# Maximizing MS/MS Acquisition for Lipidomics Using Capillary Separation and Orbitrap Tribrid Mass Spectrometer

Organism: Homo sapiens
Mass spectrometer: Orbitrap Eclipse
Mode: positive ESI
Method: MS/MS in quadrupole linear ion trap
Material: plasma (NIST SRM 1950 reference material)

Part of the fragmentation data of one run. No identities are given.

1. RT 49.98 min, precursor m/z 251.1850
peak_mz 57.0260, I 463 | peak_mz 58.9860, I 999 | peak_mz 100.9591, I 195 | peak_mz 102.1051, I 577 | peak_mz 149.0360, I 303 | peak_mz 191.0151, I 193 | peak_mz 196.2140, I 450 | peak_mz 224.0671, I 199 | peak_mz 234.0641, I 288 | peak_mz 235.1131, I 740

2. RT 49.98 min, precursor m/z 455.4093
peak_mz 56.9820, I 172 | peak_mz 71.0391, I 215 | peak_mz 102.1010, I 343 | peak_mz 149.0310, I 261 | peak_mz 194.9681, I 163 | peak_mz 213.0861, I 187 | peak_mz 231.1090, I 999 | peak_mz 357.8091, I 390 | peak_mz 371.9040, I 236 | peak_mz 385.9040, I 171

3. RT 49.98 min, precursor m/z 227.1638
peak_mz 54.9911, I 999 | peak_mz 56.9480, I 15 | peak_mz 68.9961, I 26 | peak_mz 72.9461, I 179 | peak_mz 83.1200, I 448 | peak_mz 95.0870, I 22 | peak_mz 100.1110, I 24 | peak_mz 107.0771, I 18 | peak_mz 121.0680, I 26 | peak_mz 209.0800, I 31

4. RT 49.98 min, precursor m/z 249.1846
peak_mz 56.9530, I 999 | peak_mz 58.9880, I 456 | peak_mz 78.8700, I 578 | peak_mz 81.0660, I 332 | peak_mz 88.0211, I 383 | peak_mz 101.0660, I 754 | peak_mz 105.0120, I 410 | peak_mz 147.0081, I 308 | peak_mz 204.1300, I 708 | peak_mz 232.1320, I 790

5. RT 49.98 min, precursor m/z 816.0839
peak_mz 184.1111, I 999 | peak_mz 309.3230, I 51 | peak_mz 355.7320, I 75 | peak_mz 383.7330, I 69 | peak_mz 483.6891, I 90 | peak_mz 509.9410, I 105 | peak_mz 533.6200, I 68 | peak_mz 551.7750, I 136 | peak_mz 552.1070, I 79 | peak_mz 668.9610, I 84

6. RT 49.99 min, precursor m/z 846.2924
peak_mz 73.0900, I 204 | peak_mz 184.1240, I 293 | peak_mz 221.0931, I 355 | peak_mz 224.8810, I 340 | peak_mz 239.0551, I 999 | peak_mz 294.9810, I 201 | peak_mz 298.9530, I 224 | peak_mz 354.9510, I 222 | peak_mz 573.5490, I 265 | peak_mz 803.5830, I 183

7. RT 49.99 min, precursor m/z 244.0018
peak_mz 54.9860, I 780 | peak_mz 73.0201, I 241 | peak_mz 83.0780, I 999 | peak_mz 95.1031, I 30 | peak_mz 100.0360, I 24 | peak_mz 141.9531, I 29 | peak_mz 159.9601, I 72 | peak_mz 198.1020, I 33 | peak_mz 215.9210, I 38 | peak_mz 226.1001, I 38

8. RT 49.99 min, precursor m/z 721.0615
peak_mz 88.0200, I 999 | peak_mz 89.0460, I 154 | peak_mz 123.1301, I 80 | peak_mz 376.0140, I 84 | peak_mz 402.7120, I 138 | peak_mz 440.4000, I 100 | peak_mz 443.8021, I 80 | peak_mz 597.4390, I 79 | peak_mz 661.1711, I 111 | peak_mz 703.8280, I 94

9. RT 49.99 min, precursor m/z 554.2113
peak_mz 223.0870, I 99 | peak_mz 355.0520, I 167 | peak_mz 357.0620, I 100 | peak_mz 357.9991, I 144 | peak_mz 371.1461, I 102 | peak_mz 385.7220, I 999 | peak_mz 426.9530, I 91 | peak_mz 427.8220, I 526 | peak_mz 469.9630, I 438 | peak_mz 511.9180, I 158

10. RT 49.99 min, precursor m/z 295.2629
peak_mz 56.9961, I 68 | peak_mz 59.0290, I 13 | peak_mz 73.0311, I 194 | peak_mz 90.9960, I 216 | peak_mz 133.0461, I 16 | peak_mz 175.1360, I 13 | peak_mz 221.1090, I 25 | peak_mz 225.0170, I 999 | peak_mz 227.0300, I 161 | peak_mz 249.0801, I 21

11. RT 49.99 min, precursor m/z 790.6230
peak_mz 86.0571, I 88 | peak_mz 88.0760, I 53 | peak_mz 142.1230, I 51 | peak_mz 165.8421, I 60 | peak_mz 184.1200, I 999 | peak_mz 185.0430, I 388 | peak_mz 186.0341, I 134 | peak_mz 443.2650, I 52 | peak_mz 731.6420, I 55 | peak_mz 738.6700, I 44

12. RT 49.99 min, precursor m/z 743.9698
peak_mz 412.7170, I 172 | peak_mz 413.7751, I 576 | peak_mz 456.1021, I 199 | peak_mz 471.1181, I 170 | peak_mz 484.8480, I 269 | peak_mz 497.9230, I 549 | peak_mz 512.8431, I 999 | peak_mz 527.0140, I 188 | peak_mz 539.8370, I 942 | peak_mz 621.9460, I 978

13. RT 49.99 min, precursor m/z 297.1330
peak_mz 54.9521, I 264 | peak_mz 57.0800, I 180 | peak_mz 73.0441, I 204 | peak_mz 81.1040, I 145 | peak_mz 90.9940, I 207 | peak_mz 225.0201, I 408 | peak_mz 226.0551, I 214 | peak_mz 226.9971, I 999 | peak_mz 228.9880, I 128 | peak_mz 282.9810, I 173

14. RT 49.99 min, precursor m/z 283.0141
peak_mz 54.9361, I 100 | peak_mz 88.0680, I 386 | peak_mz 142.0760, I 999 | peak_mz 210.9971, I 15

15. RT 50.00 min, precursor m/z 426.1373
peak_mz 100.9691, I 115 | peak_mz 102.0410, I 60 | peak_mz 228.9671, I 999 | peak_mz 246.8410, I 52 | peak_mz 270.9641, I 729 | peak_mz 289.1130, I 56 | peak_mz 349.0081, I 265 | peak_mz 356.0830, I 195 | peak_mz 383.4070, I 112 | peak_mz 383.8200, I 89

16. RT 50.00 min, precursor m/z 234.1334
peak_mz 44.9231, I 271 | peak_mz 54.9480, I 207 | peak_mz 57.0130, I 119 | peak_mz 70.9311, I 118 | peak_mz 88.9831, I 129 | peak_mz 111.1300, I 623 | peak_mz 147.0220, I 126 | peak_mz 155.0080, I 780 | peak_mz 173.0201, I 948 | peak_mz 217.1320, I 999

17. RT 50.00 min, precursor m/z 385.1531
peak_mz 149.0470, I 289 | peak_mz 223.0890, I 389 | peak_mz 225.0230, I 593 | peak_mz 226.1351, I 355 | peak_mz 227.0420, I 999 | peak_mz 239.0590, I 298 | peak_mz 241.0891, I 450 | peak_mz 297.1551, I 373 | peak_mz 301.0240, I 340 | peak_mz 358.8790, I 307

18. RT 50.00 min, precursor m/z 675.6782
peak_mz 184.0570, I 405 | peak_mz 369.3380, I 618 | peak_mz 383.7780, I 561 | peak_mz 425.8780, I 334 | peak_mz 440.6610, I 242 | peak_mz 467.8191, I 579 | peak_mz 482.8300, I 151 | peak_mz 510.0060, I 654 | peak_mz 524.8150, I 308 | peak_mz 551.9661, I 999

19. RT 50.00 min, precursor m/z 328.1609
peak_mz 57.0390, I 80 | peak_mz 72.9840, I 111 | peak_mz 91.0270, I 66 | peak_mz 99.0630, I 184 | peak_mz 102.0540, I 58 | peak_mz 221.0840, I 882 | peak_mz 224.9490, I 336 | peak_mz 227.0200, I 92 | peak_mz 233.9950, I 85 | peak_mz 239.0721, I 999

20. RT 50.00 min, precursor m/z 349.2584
peak_mz 56.9820, I 161 | peak_mz 58.9660, I 40 | peak_mz 88.0490, I 245 | peak_mz 102.1181, I 999 | peak_mz 147.0500, I 377 | peak_mz 148.8660, I 124 | peak_mz 229.0201, I 271 | peak_mz 271.1940, I 71 | peak_mz 289.3450, I 44 | peak_mz 331.2401, I 64

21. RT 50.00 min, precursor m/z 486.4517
peak_mz 58.9120, I 271 | peak_mz 59.9601, I 999 | peak_mz 88.0360, I 758 | peak_mz 103.0550, I 105 | peak_mz 202.0810, I 97 | peak_mz 357.9350, I 213 | peak_mz 358.8391, I 318 | peak_mz 374.6931, I 120 | peak_mz 430.4190, I 168 | peak_mz 468.2590, I 130

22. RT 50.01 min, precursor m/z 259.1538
peak_mz 55.0140, I 802 | peak_mz 57.0211, I 927 | peak_mz 80.9781, I 522 | peak_mz 101.1000, I 575 | peak_mz 111.0610, I 969 | peak_mz 123.0210, I 999 | peak_mz 129.0340, I 558 | peak_mz 175.1021, I 597 | peak_mz 216.9671, I 695 | peak_mz 241.1271, I 529

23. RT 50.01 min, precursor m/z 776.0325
peak_mz 384.7191, I 597 | peak_mz 426.8460, I 717 | peak_mz 468.8890, I 559 | peak_mz 483.9470, I 500 | peak_mz 510.8790, I 999 | peak_mz 515.0941, I 370 | peak_mz 542.8540, I 701 | peak_mz 578.8951, I 502 | peak_mz 605.9930, I 337 | peak_mz 715.9230, I 421

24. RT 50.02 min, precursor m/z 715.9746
peak_mz 384.7940, I 999 | peak_mz 399.8520, I 241 | peak_mz 426.9101, I 727 | peak_mz 441.8190, I 446 | peak_mz 468.8130, I 761 | peak_mz 483.9340, I 356 | peak_mz 510.8910, I 933 | peak_mz 514.9880, I 410 | peak_mz 578.9580, I 650 | peak_mz 606.0030, I 563

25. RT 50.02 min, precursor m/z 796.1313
peak_mz 103.1160, I 280 | peak_mz 184.0030, I 274 | peak_mz 501.5540, I 148 | peak_mz 512.9150, I 153 | peak_mz 531.4471, I 142 | peak_mz 553.9690, I 199 | peak_mz 554.9150, I 999 | peak_mz 586.9161, I 504 | peak_mz 587.2680, I 162 | peak_mz 706.6510, I 135

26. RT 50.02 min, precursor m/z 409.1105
peak_mz 134.9230, I 27 | peak_mz 163.0730, I 27 | peak_mz 229.0170, I 999 | peak_mz 230.9910, I 38 | peak_mz 271.0221, I 646 | peak_mz 319.1180, I 26 | peak_mz 349.1821, I 42 | peak_mz 352.7500, I 26 | peak_mz 356.7881, I 52 | peak_mz 392.2610, I 25

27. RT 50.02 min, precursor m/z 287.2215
peak_mz 56.9930, I 265 | peak_mz 69.0070, I 777 | peak_mz 81.0940, I 231 | peak_mz 94.9530, I 251 | peak_mz 97.0920, I 288 | peak_mz 99.0530, I 999 | peak_mz 110.9920, I 951 | peak_mz 123.1220, I 308 | peak_mz 135.0201, I 241 | peak_mz 160.8000, I 232

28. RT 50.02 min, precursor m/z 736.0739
peak_mz 74.0741, I 168 | peak_mz 88.0640, I 232 | peak_mz 102.1360, I 999 | peak_mz 383.9671, I 62 | peak_mz 425.9001, I 56 | peak_mz 467.8871, I 102 | peak_mz 510.0430, I 102 | peak_mz 551.8660, I 265 | peak_mz 620.7970, I 91 | peak_mz 657.7610, I 54

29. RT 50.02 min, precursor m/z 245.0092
peak_mz 56.9650, I 581 | peak_mz 82.9911, I 837 | peak_mz 84.0710, I 649 | peak_mz 99.0220, I 977 | peak_mz 119.0020, I 999 | peak_mz 132.9461, I 457 | peak_mz 144.9000, I 698 | peak_mz 163.0430, I 795 | peak_mz 189.0970, I 477 | peak_mz 217.0450, I 502

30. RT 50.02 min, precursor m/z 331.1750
peak_mz 56.9330, I 221 | peak_mz 71.0711, I 120 | peak_mz 83.0791, I 114 | peak_mz 91.0480, I 208 | peak_mz 99.0340, I 999 | peak_mz 109.0570, I 116 | peak_mz 148.8551, I 141 | peak_mz 229.0110, I 330 | peak_mz 270.9240, I 154 | peak_mz 313.1320, I 149

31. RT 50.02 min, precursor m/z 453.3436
peak_mz 85.0551, I 89 | peak_mz 99.9190, I 70 | peak_mz 209.1540, I 311 | peak_mz 210.1620, I 246 | peak_mz 238.9741, I 106 | peak_mz 241.0340, I 72 | peak_mz 336.2180, I 188 | peak_mz 355.7771, I 80 | peak_mz 369.1580, I 81 | peak_mz 435.2701, I 999

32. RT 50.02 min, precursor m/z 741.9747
peak_mz 184.0330, I 999 | peak_mz 185.1131, I 287 | peak_mz 186.1270, I 195 | peak_mz 409.6610, I 282 | peak_mz 451.8531, I 612 | peak_mz 511.8310, I 257 | peak_mz 523.1400, I 225 | peak_mz 535.9301, I 253 | peak_mz 617.8800, I 316 | peak_mz 740.2720, I 220

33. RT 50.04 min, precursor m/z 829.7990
peak_mz 95.0521, I 58 | peak_mz 184.0661, I 252 | peak_mz 185.0221, I 30 | peak_mz 225.1640, I 66 | peak_mz 272.1830, I 43 | peak_mz 299.2081, I 38 | peak_mz 523.5190, I 232 | peak_mz 570.5840, I 999 | peak_mz 646.6440, I 38 | peak_mz 829.7870, I 81

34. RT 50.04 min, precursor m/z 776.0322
peak_mz 102.1400, I 407 | peak_mz 428.8370, I 457 | peak_mz 443.9720, I 272 | peak_mz 470.9220, I 598 | peak_mz 512.8931, I 999 | peak_mz 516.7590, I 688 | peak_mz 528.9530, I 309 | peak_mz 544.8320, I 340 | peak_mz 593.9390, I 275 | peak_mz 717.9681, I 585

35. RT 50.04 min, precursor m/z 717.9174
peak_mz 428.8330, I 832 | peak_mz 470.7420, I 999 | peak_mz 495.9860, I 628 | peak_mz 512.7440, I 633 | peak_mz 513.0920, I 376 | peak_mz 523.6920, I 799 | peak_mz 538.7810, I 547 | peak_mz 544.8350, I 541 | peak_mz 565.9340, I 572 | peak_mz 607.9180, I 690

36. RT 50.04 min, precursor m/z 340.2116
peak_mz 57.0160, I 999 | peak_mz 82.9840, I 434 | peak_mz 100.1170, I 595 | peak_mz 111.0611, I 392 | peak_mz 165.0720, I 375 | peak_mz 182.0300, I 373 | peak_mz 210.0721, I 490 | peak_mz 213.1540, I 460 | peak_mz 249.2610, I 714 | peak_mz 267.1880, I 542

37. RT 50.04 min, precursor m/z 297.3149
peak_mz 54.9281, I 490 | peak_mz 57.0681, I 392 | peak_mz 68.9700, I 232 | peak_mz 71.0971, I 175 | peak_mz 72.9890, I 236 | peak_mz 80.9870, I 210 | peak_mz 91.0171, I 360 | peak_mz 225.0031, I 448 | peak_mz 226.0410, I 200 | peak_mz 226.9990, I 999

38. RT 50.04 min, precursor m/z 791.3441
peak_mz 102.1110, I 404 | peak_mz 121.0410, I 75 | peak_mz 142.0481, I 59 | peak_mz 184.0220, I 999 | peak_mz 264.2850, I 101 | peak_mz 314.2430, I 489 | peak_mz 469.9220, I 95 | peak_mz 607.9131, I 55 | peak_mz 651.5220, I 157 | peak_mz 775.5210, I 286

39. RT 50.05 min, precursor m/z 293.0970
peak_mz 56.9530, I 85 | peak_mz 58.9260, I 76 | peak_mz 70.9890, I 117 | peak_mz 101.1360, I 999 | peak_mz 121.1370, I 80 | peak_mz 123.0350, I 799 | peak_mz 148.9550, I 118 | peak_mz 196.9820, I 153 | peak_mz 209.1620, I 72 | peak_mz 251.0621, I 81

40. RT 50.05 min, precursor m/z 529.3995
peak_mz 59.9711, I 14 | peak_mz 89.0790, I 19 | peak_mz 102.1291, I 999 | peak_mz 103.1320, I 313 | peak_mz 104.0701, I 189 | peak_mz 184.1070, I 304 | peak_mz 198.0781, I 11 | peak_mz 346.2361, I 12 | peak_mz 411.0550, I 24 | peak_mz 511.4780, I 68

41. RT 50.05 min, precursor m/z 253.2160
peak_mz 57.0101, I 877 | peak_mz 68.9980, I 288 | peak_mz 95.0480, I 489 | peak_mz 98.9980, I 926 | peak_mz 107.1070, I 275 | peak_mz 123.0431, I 445 | peak_mz 141.0220, I 902 | peak_mz 179.1421, I 352 | peak_mz 197.1010, I 999 | peak_mz 225.0911, I 266

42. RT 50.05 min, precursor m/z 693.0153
peak_mz 369.3590, I 403 | peak_mz 422.6950, I 357 | peak_mz 464.7090, I 538 | peak_mz 506.9221, I 696 | peak_mz 521.7231, I 426 | peak_mz 522.2250, I 370 | peak_mz 548.8870, I 999 | peak_mz 549.3460, I 496 | peak_mz 580.9840, I 684 | peak_mz 631.0681, I 260

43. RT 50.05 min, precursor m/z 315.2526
peak_mz 54.9550, I 999 | peak_mz 56.9311, I 809 | peak_mz 81.1141, I 489 | peak_mz 102.1131, I 561 | peak_mz 139.1400, I 828 | peak_mz 140.1161, I 686 | peak_mz 150.0521, I 380 | peak_mz 203.1820, I 391 | peak_mz 216.1340, I 579 | peak_mz 227.1200, I 683

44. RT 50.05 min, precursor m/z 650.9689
peak_mz 382.6720, I 406 | peak_mz 397.6591, I 219 | peak_mz 424.7910, I 410 | peak_mz 425.1241, I 135 | peak_mz 466.8411, I 479 | peak_mz 481.8141, I 171 | peak_mz 508.9290, I 619 | peak_mz 523.9000, I 373 | peak_mz 551.0060, I 999 | peak_mz 582.9120, I 137

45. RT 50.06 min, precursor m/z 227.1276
peak_mz 54.9520, I 999 | peak_mz 55.9840, I 506 | peak_mz 57.0131, I 116 | peak_mz 60.0010, I 125 | peak_mz 71.0790, I 80 | peak_mz 73.0760, I 197 | peak_mz 83.0871, I 349 | peak_mz 84.0820, I 367 | peak_mz 88.1091, I 104 | peak_mz 109.0790, I 94

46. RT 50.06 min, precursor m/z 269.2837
peak_mz 56.9450, I 56 | peak_mz 68.9670, I 23 | peak_mz 81.0310, I 34 | peak_mz 83.0930, I 40 | peak_mz 97.1340, I 22 | peak_mz 99.1031, I 999 | peak_mz 111.1171, I 13 | peak_mz 125.0561, I 17 | peak_mz 213.1820, I 15 | peak_mz 241.0650, I 19

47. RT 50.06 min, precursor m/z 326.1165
peak_mz 57.0530, I 115 | peak_mz 59.0050, I 421 | peak_mz 71.0580, I 155 | peak_mz 117.1460, I 63 | peak_mz 121.0760, I 89 | peak_mz 165.0920, I 60 | peak_mz 183.1380, I 76 | peak_mz 242.0560, I 999 | peak_mz 284.0980, I 77 | peak_mz 308.2480, I 65

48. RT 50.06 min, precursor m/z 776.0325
peak_mz 88.0411, I 999 | peak_mz 358.6521, I 534 | peak_mz 403.7740, I 443 | peak_mz 512.6871, I 495 | peak_mz 513.9520, I 909 | peak_mz 550.2470, I 556 | peak_mz 582.0860, I 632 | peak_mz 609.0850, I 633 | peak_mz 718.8840, I 560 | peak_mz 761.0060, I 378

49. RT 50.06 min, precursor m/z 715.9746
peak_mz 384.8351, I 472 | peak_mz 385.8360, I 494 | peak_mz 426.8560, I 412 | peak_mz 427.4660, I 723 | peak_mz 468.7510, I 404 | peak_mz 469.8670, I 793 | peak_mz 494.7690, I 511 | peak_mz 512.0120, I 999 | peak_mz 579.8940, I 799 | peak_mz 606.9640, I 631

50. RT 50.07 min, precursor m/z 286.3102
peak_mz 56.9831, I 999 | peak_mz 69.0221, I 292 | peak_mz 71.0071, I 757 | peak_mz 85.0530, I 374 | peak_mz 111.0811, I 339 | peak_mz 145.0251, I 277 | peak_mz 152.9651, I 505 | peak_mz 200.9271, I 306 | peak_mz 244.1600, I 336 | peak_mz 270.0050, I 427

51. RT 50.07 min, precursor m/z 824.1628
peak_mz 87.9920, I 799 | peak_mz 366.8791, I 226 | peak_mz 397.7681, I 225 | peak_mz 428.4640, I 320 | peak_mz 446.9710, I 237 | peak_mz 468.7581, I 421 | peak_mz 525.7940, I 262 | peak_mz 552.4030, I 260 | peak_mz 552.9550, I 548 | peak_mz 584.9100, I 999

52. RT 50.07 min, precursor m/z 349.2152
peak_mz 56.9740, I 69 | peak_mz 60.0160, I 44 | peak_mz 88.0921, I 277 | peak_mz 102.0510, I 999 | peak_mz 118.9861, I 46 | peak_mz 147.0400, I 189 | peak_mz 149.0320, I 122 | peak_mz 213.1090, I 37 | peak_mz 229.0890, I 67 | peak_mz 303.1371, I 40

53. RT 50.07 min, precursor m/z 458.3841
peak_mz 88.0340, I 999 | peak_mz 109.0910, I 465 | peak_mz 127.0390, I 941 | peak_mz 132.9971, I 135 | peak_mz 152.9540, I 169 | peak_mz 180.9500, I 470 | peak_mz 184.9100, I 148 | peak_mz 199.0981, I 265 | peak_mz 203.1740, I 655 | peak_mz 308.0911, I 444

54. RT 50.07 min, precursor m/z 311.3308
peak_mz 56.9630, I 60 | peak_mz 69.0490, I 33 | peak_mz 73.0201, I 208 | peak_mz 82.9950, I 32 | peak_mz 91.0541, I 190 | peak_mz 221.0890, I 905 | peak_mz 225.0591, I 469 | peak_mz 227.0441, I 53 | peak_mz 238.0700, I 33 | peak_mz 239.0060, I 999

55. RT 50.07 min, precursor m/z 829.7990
peak_mz 109.0701, I 81 | peak_mz 184.0391, I 548 | peak_mz 225.1761, I 106 | peak_mz 523.6740, I 165 | peak_mz 524.4330, I 556 | peak_mz 570.4971, I 440 | peak_mz 571.6100, I 999 | peak_mz 572.0520, I 146 | peak_mz 647.5001, I 184 | peak_mz 771.5150, I 82

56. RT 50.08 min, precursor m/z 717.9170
peak_mz 184.0771, I 439 | peak_mz 385.6701, I 359 | peak_mz 472.8180, I 535 | peak_mz 486.5410, I 269 | peak_mz 497.8990, I 374 | peak_mz 500.8291, I 309 | peak_mz 523.9570, I 263 | peak_mz 525.8630, I 999 | peak_mz 539.8771, I 272 | peak_mz 567.7971, I 271

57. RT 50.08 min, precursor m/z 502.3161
peak_mz 57.8960, I 22 | peak_mz 74.0310, I 102 | peak_mz 88.1170, I 999 | peak_mz 119.1510, I 57 | peak_mz 217.0191, I 28 | peak_mz 308.2791, I 73 | peak_mz 329.0540, I 26 | peak_mz 359.1870, I 69 | peak_mz 382.3291, I 35 | peak_mz 467.3240, I 24

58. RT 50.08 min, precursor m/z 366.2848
peak_mz 56.9180, I 999 | peak_mz 58.9280, I 719 | peak_mz 88.0850, I 460 | peak_mz 97.0730, I 156 | peak_mz 99.1330, I 156 | peak_mz 100.9741, I 299 | peak_mz 111.0131, I 120 | peak_mz 117.0041, I 127 | peak_mz 157.0410, I 466 | peak_mz 331.3061, I 155

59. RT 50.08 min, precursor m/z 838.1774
peak_mz 183.9871, I 380 | peak_mz 384.8630, I 370 | peak_mz 468.6850, I 361 | peak_mz 510.7541, I 454 | peak_mz 525.9240, I 501 | peak_mz 552.6170, I 261 | peak_mz 553.0031, I 999 | peak_mz 555.8951, I 274 | peak_mz 584.9351, I 456 | peak_mz 820.4470, I 234

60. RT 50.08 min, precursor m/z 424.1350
peak_mz 57.0290, I 73 | peak_mz 58.8980, I 28 | peak_mz 99.0281, I 999 | peak_mz 156.9840, I 51 | peak_mz 266.1900, I 25 | peak_mz 303.2241, I 28 | peak_mz 338.8581, I 36 | peak_mz 352.2921, I 110 | peak_mz 354.0810, I 25 | peak_mz 381.8711, I 44
